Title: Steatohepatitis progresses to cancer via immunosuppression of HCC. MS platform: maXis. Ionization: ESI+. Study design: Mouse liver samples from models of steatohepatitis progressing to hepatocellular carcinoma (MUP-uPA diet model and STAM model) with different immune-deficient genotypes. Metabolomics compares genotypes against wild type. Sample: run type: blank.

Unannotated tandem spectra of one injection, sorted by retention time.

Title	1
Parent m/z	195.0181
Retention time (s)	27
127.993   71
133.053   69
135.045   71
136.049   80
153.007   100
158.988   37
166.985   69
171.990   66
173.974   89
//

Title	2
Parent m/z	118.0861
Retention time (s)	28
98.977   26
118.087   100
//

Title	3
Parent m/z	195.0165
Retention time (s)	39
111.991   34
130.976   35
135.045   38
136.042   24
153.129   18
153.978   38
155.979   50
173.989   100
189.991   18
//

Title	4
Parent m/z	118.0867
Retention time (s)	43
98.975   12
118.086   100
//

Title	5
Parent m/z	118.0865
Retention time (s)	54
98.974   14
118.086   100
//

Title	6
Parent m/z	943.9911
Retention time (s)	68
148.002   5
570.124   7
589.823   9
631.275   11
661.059   8
665.824   10
768.996   8
774.084   7
943.996   100
//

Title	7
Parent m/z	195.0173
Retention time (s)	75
81.071   41
90.976   48
135.045   100
151.033   38
153.008   39
155.010   27
164.984   33
166.980   32
168.978   41
176.160   42
179.137   32
184.008   30
184.896   36
//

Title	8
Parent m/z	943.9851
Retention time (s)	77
438.770   7
556.678   11
622.613   10
622.802   8
653.708   12
684.643   7
754.404   7
759.647   5
820.340   8
846.606   5
848.967   8
857.369   8
886.533   6
943.983   100
//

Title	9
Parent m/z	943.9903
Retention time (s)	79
205.019   8
487.868   8
542.876   14
548.314   10
598.917   9
689.437   14
706.285   8
725.306   9
780.610   7
792.771   16
803.017   9
925.735   9
943.985   100
//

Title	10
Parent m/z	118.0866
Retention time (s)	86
99.034   10
118.086   100
//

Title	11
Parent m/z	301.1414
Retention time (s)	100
97.989   39
139.897   35
149.011   53
163.150   43
211.205   22
253.120   100
259.009   55
276.262   22
279.108   41
280.861   43
//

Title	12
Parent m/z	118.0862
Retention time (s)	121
106.992   14
118.085   100
//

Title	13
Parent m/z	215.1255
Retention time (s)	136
121.058   5
123.082   4
147.988   7
149.959   6
164.020   7
191.970   6
192.140   10
193.003   5
193.971   5
197.116   8
207.172   6
209.980   4
211.137   6
215.127   100
//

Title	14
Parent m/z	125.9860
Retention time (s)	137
84.044   7
84.959   100
102.971   29
108.986   6
//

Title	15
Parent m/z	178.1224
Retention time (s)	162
74.972   11
95.014   15
114.956   19
122.019   7
123.863   6
136.073   12
149.011   30
150.017   16
158.958   8
167.020   14
168.983   13
170.993   11
178.123   100
//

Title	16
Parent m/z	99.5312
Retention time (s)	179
88.005   25
88.022   40
96.009   100
97.027   62
//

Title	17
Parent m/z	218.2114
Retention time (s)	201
125.089   4
130.999   3
135.044   5
136.062   5
176.946   4
177.000   5
177.084   4
191.111   5
194.005   4
194.944   11
195.028   6
200.199   4
201.165   6
218.212   100
//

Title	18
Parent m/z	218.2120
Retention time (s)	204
156.138   9
166.005   7
176.976   12
177.010   7
180.021   7
190.854   10
195.017   16
195.966   14
200.199   11
203.061   12
203.104   8
206.014   10
207.132   9
218.213   100
//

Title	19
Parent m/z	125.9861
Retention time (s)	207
84.960   100
112.032   13
120.999   10
//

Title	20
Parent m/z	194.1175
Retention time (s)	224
107.051   8
121.032   8
124.038   6
135.041   22
136.047   8
140.995   7
167.020   7
169.994   5
170.941   10
171.941   6
172.994   8
176.066   12
194.121   100
//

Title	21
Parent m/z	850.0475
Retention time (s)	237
319.927   11
339.145   8
429.080   8
553.095   12
563.964   10
633.778   11
651.992   9
655.977   11
730.987   8
808.001   100
809.012   14
809.384   9
821.307   9
850.057   41
//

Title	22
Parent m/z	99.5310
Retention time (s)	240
83.082   19
87.004   100
88.018   16
90.943   13
96.009   68
//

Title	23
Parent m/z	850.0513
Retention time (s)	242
193.997   9
246.921   10
506.009   12
643.475   12
650.172   9
675.938   10
682.782   9
720.419   9
750.123   8
763.143   9
777.386   10
808.004   100
809.008   14
850.045   37
//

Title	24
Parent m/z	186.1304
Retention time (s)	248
83.086   10
111.022   13
127.092   22
145.953   9
163.113   100
164.015   11
164.036   10
174.897   11
176.956   10
177.011   11
181.127   22
181.150   16
181.946   20
186.129   23
//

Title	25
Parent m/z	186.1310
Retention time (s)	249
75.028   14
84.960   18
133.101   10
134.995   9
136.949   10
143.996   16
144.984   27
146.958   8
162.007   16
163.115   100
167.016   12
181.124   33
182.994   12
186.132   29
//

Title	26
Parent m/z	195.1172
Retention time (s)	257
121.103   12
131.974   9
135.047   12
136.933   9
151.058   13
154.093   10
154.972   14
160.054   15
165.005   9
168.986   12
173.987   17
178.930   10
180.102   10
195.116   100
//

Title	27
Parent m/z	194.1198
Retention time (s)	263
88.951   7
97.980   10
114.026   9
135.043   23
158.098   7
160.982   7
161.956   8
175.036   12
175.094   7
178.109   7
182.024   11
188.974   7
191.112   7
194.120   100
//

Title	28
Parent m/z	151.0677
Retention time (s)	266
95.087   73
107.086   45
110.007   47
137.057   100
146.033   65
146.985   45
149.057   27
151.066   31
//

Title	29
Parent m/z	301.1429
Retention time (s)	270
95.015   12
166.951   11
182.185   9
182.961   13
202.919   9
233.950   9
238.955   15
241.158   9
248.937   13
257.094   10
257.919   9
258.113   11
281.933   11
301.141   100
//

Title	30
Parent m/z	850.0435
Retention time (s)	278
359.956   13
431.957   11
441.151   10
533.884   12
675.982   12
681.962   9
711.235   11
727.696   8
728.001   10
759.951   9
807.940   9
807.995   100
808.068   15
845.990   9
//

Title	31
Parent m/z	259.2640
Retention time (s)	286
111.114   11
147.137   100
158.927   10
158.995   6
161.019   8
184.983   6
188.898   9
203.206   8
204.933   11
218.857   11
225.043   6
232.936   13
241.187   17
248.820   9
//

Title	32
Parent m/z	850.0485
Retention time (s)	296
196.081   10
200.904   17
272.992   9
301.196   10
599.805   9
679.995   11
741.934   9
781.448   11
807.933   19
807.999   100
808.992   20
825.763   9
839.175   15
850.043   56
//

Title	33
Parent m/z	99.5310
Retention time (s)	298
83.086   53
87.002   89
88.010   100
96.009   71
//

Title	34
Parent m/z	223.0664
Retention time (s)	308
97.970   65
101.096   45
112.028   96
120.055   41
149.021   43
149.100   63
157.017   51
157.973   47
191.945   88
198.984   49
202.008   41
209.016   100
211.032   41
217.042   86
//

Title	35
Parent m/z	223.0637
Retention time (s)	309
117.075   17
118.994   13
134.993   18
149.021   21
150.010   17
159.970   44
163.141   24
179.144   18
180.212   22
182.992   22
186.027   16
205.193   18
207.026   21
223.064   100
//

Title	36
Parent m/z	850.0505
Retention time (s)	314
247.928   13
296.869   11
299.928   9
317.949   10
403.954   8
507.842   10
649.961   8
674.480   9
675.946   11
693.995   11
717.946   9
807.997   100
808.618   8
850.044   14
//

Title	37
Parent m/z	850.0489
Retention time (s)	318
110.960   18
166.026   11
177.077   16
255.932   13
298.124   12
334.814   10
358.948   11
383.943   11
647.170   13
675.964   22
717.333   12
719.902   10
807.874   21
808.003   100
//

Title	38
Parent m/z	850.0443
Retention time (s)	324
296.135   8
335.074   9
505.783   9
543.958   8
586.633   8
655.780   11
675.996   13
694.015   11
754.519   10
779.740   11
808.000   100
809.004   31
810.021   11
850.046   44
//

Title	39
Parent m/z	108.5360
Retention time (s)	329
96.006   5
97.514   25
98.513   100
99.513   15
105.530   12
105.542   13
//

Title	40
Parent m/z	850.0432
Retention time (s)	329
258.141   10
283.094   13
406.072   10
424.848   10
440.005   12
468.819   11
592.059   11
675.988   18
717.724   9
764.074   11
807.991   100
809.014   17
831.845   12
850.045   34
//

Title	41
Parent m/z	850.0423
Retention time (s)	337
183.148   13
227.922   11
254.969   14
333.138   12
360.852   12
451.954   12
563.965   16
582.266   16
630.739   12
646.682   12
686.469   13
808.002   100
809.012   22
850.048   45
//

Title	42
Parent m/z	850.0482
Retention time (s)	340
225.109   9
319.942   8
372.992   9
472.968   9
583.981   13
625.018   10
675.979   20
693.667   9
708.439   12
765.957   9
808.003   100
809.004   17
848.404   9
850.051   34
//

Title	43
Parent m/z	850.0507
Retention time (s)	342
368.952   11
417.169   13
563.965   12
640.030   13
675.988   18
688.101   15
688.990   13
691.066   18
755.084   12
771.137   13
807.058   15
807.998   100
846.473   13
850.050   75
//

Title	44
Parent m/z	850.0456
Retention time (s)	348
134.995   11
176.974   11
245.939   15
300.897   10
366.158   12
431.944   14
738.957   13
769.274   10
776.096   11
802.926   12
807.989   100
808.635   10
809.008   24
850.047   62
//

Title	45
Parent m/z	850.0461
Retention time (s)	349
166.096   9
250.900   7
274.979   8
366.152   6
542.248   6
563.957   10
601.712   8
662.488   7
666.263   8
701.716   7
807.998   100
808.999   17
847.433   7
850.046   58
//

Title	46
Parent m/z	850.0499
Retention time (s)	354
175.989   10
188.971   10
211.946   10
227.136   11
228.133   12
245.935   10
348.965   12
521.028   10
570.315   10
618.166   10
804.583   10
807.999   98
808.991   17
850.048   100
//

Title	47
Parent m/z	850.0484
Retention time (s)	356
129.108   8
164.117   8
321.998   7
442.249   8
451.953   9
506.887   8
613.861   9
653.173   10
675.976   21
808.006   100
808.995   20
822.899   10
848.384   11
850.050   28
//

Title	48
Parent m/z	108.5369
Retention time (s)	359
80.036   30
87.004   100
88.010   40
90.947   28
96.010   38
105.015   35
//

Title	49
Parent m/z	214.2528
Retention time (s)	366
84.960   18
135.001   12
139.023   7
141.059   16
142.007   9
149.939   17
157.119   6
182.118   19
185.024   11
192.122   10
214.256   100
//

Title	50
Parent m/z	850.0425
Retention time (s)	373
388.846   8
447.523   7
451.964   7
494.206   8
563.973   9
656.133   12
665.690   8
675.973   23
687.346   8
785.702   10
795.726   9
807.999   100
808.999   16
850.049   46
//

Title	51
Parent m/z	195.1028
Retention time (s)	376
123.064   7
127.969   6
131.950   6
135.044   19
136.077   10
136.929   10
143.001   7
151.143   7
164.090   7
165.069   12
167.070   100
167.152   7
171.045   8
195.101   98
//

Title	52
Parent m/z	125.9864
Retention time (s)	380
84.960   100
88.954   8
95.951   8
99.005   9
102.948   4
102.970   6
103.007   13
124.035   14
125.984   10
//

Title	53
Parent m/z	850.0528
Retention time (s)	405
217.127   8
248.921   5
256.948   7
287.112   5
294.833   5
327.147   6
359.957   5
523.967   5
563.977   14
675.973   6
721.074   6
807.998   100
810.005   8
850.060   25
//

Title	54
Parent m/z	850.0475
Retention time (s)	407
110.071   11
190.131   9
332.073   10
347.999   10
431.954   9
441.208   11
563.956   10
574.263   14
664.141   9
675.977   23
807.997   100
808.997   10
810.294   10
850.041   82
//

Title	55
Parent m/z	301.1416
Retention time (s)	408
135.115   13
172.985   11
173.998   15
235.842   12
236.954   10
241.086   11
264.210   8
273.034   8
274.937   12
276.809   8
277.014   8
290.091   9
295.108   11
301.140   100
//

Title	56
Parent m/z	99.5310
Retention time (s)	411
79.018   29
87.004   100
90.938   23
96.009   68
96.946   20
97.010   19
//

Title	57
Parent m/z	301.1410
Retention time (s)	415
93.069   11
133.087   10
179.106   9
191.956   10
193.161   11
195.100   12
205.193   12
266.003   18
270.240   10
276.931   10
282.278   32
283.285   16
299.267   13
301.144   100
//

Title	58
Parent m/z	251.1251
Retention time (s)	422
81.070   12
107.068   15
184.951   10
191.174   8
195.102   9
203.940   16
209.023   9
221.147   12
225.074   13
229.124   20
235.007   13
238.141   15
239.125   13
251.126   100
//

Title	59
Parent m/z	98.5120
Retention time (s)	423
79.013   27
87.004   100
95.035   30
96.011   69
96.080   31
//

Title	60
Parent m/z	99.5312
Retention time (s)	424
79.024   17
87.004   100
96.008   25
97.011   29
97.027   14
98.017   14
//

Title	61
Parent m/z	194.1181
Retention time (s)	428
95.050   12
112.993   9
123.101   13
135.042   52
137.094   18
139.108   7
149.012   11
194.120   100
//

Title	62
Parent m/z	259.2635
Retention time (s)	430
101.100   12
112.989   8
129.128   15
131.001   10
135.120   12
136.932   10
147.138   100
148.139   17
166.976   10
207.134   12
223.050   7
223.123   14
226.028   13
231.029   10
//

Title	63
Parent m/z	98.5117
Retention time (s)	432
77.998   26
79.018   15
87.005   100
88.024   16
96.008   54
//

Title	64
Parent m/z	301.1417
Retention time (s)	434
97.066   11
212.236   24
239.965   15
250.201   17
251.186   10
265.007   12
280.175   11
282.283   73
282.995   14
283.297   17
299.187   11
299.252   11
299.312   11
301.143   100
//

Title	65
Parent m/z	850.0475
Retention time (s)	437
129.101   13
153.065   8
172.148   8
199.910   8
206.937   9
207.139   8
295.094   8
299.941   10
347.978   8
646.247   8
675.981   20
808.007   100
809.001   25
850.053   55
//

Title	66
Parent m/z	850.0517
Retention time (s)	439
120.999   9
122.072   9
129.109   11
175.992   18
359.948   16
431.951   15
511.964   11
563.975   11
565.007   10
773.411   12
803.748   14
807.999   94
809.000   29
850.047   100
//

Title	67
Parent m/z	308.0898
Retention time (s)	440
124.033   19
139.013   9
165.915   9
171.013   8
176.074   11
189.038   8
264.914   11
267.064   26
284.000   10
284.069   14
285.073   100
303.086   42
304.085   10
306.095   10
//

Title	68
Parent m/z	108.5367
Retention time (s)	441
87.003   100
94.024   53
95.009   41
96.010   49
98.013   96
//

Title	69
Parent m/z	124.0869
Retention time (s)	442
95.084   7
97.027   11
101.952   14
112.086   9
113.964   5
124.089   100
//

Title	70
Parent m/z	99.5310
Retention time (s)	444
83.081   10
87.004   20
96.010   100
96.996   7
//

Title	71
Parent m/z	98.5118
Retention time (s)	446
77.996   43
87.004   100
88.020   36
95.031   32
96.009   67
97.010   28
//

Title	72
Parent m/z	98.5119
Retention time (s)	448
81.996   49
87.004   100
88.022   47
90.945   47
96.005   89
//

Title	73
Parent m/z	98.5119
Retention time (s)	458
77.997   30
79.016   18
87.006   100
88.021   22
90.947   27
96.008   27
96.999   30
//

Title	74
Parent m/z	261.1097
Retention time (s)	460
97.989   8
111.115   9
112.115   10
122.867   9
129.126   10
147.135   17
155.952   7
204.197   8
234.095   13
236.885   7
244.118   9
246.992   9
249.144   9
261.112   100
//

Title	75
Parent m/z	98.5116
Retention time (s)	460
87.004   100
88.021   58
96.012   90
//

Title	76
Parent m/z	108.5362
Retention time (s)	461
85.006   93
86.009   96
87.000   100
90.900   71
//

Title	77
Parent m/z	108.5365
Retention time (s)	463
86.012   100
87.003   76
96.010   98
97.025   68
107.022   61
//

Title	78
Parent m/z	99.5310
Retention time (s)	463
77.996   18
87.003   61
88.022   90
96.011   100
//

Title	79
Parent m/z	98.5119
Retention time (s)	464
78.001   21
87.004   100
88.021   22
95.995   25
96.010   75
97.011   19
//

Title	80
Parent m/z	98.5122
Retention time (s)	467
77.999   16
87.004   100
88.022   21
95.034   33
96.009   39
//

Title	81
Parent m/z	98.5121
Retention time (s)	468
87.004   51
94.966   16
95.027   13
96.011   100
//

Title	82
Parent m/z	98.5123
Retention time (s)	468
78.001   20
86.005   26
87.005   100
88.022   13
96.008   71
//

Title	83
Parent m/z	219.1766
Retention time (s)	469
113.963   13
149.011   12
158.056   11
158.925   16
161.132   11
171.026   11
173.100   19
177.007   15
179.038   13
188.078   11
188.094   11
197.105   10
197.993   11
219.175   100
//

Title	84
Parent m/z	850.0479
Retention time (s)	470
236.966   7
243.935   7
245.936   10
330.901   6
388.980   7
523.959   8
543.954   9
563.963   6
608.882   7
627.451   6
675.971   9
694.011   6
807.998   100
850.038   22
//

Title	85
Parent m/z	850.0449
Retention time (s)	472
81.035   9
185.093   7
243.938   7
279.226   7
285.175   8
527.122   7
543.951   8
553.713   7
675.985   16
807.896   8
808.005   100
809.002   12
846.684   9
850.046   55
//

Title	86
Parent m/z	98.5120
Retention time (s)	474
80.010   21
87.003   100
88.006   25
89.004   26
96.007   40
97.007   23
//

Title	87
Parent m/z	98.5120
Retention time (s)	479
87.005   100
88.022   19
96.010   72
//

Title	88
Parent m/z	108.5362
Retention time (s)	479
76.996   80
77.999   60
87.003   100
88.011   36
95.008   68
97.002   76
98.015   54
//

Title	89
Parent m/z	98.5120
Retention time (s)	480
87.005   100
95.011   24
96.008   79
//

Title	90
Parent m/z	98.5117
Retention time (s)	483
87.004   92
95.017   17
96.010   100
96.997   17
//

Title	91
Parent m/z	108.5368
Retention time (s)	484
87.002   74
95.012   100
97.026   97
104.018   84
105.017   87
107.024   76
//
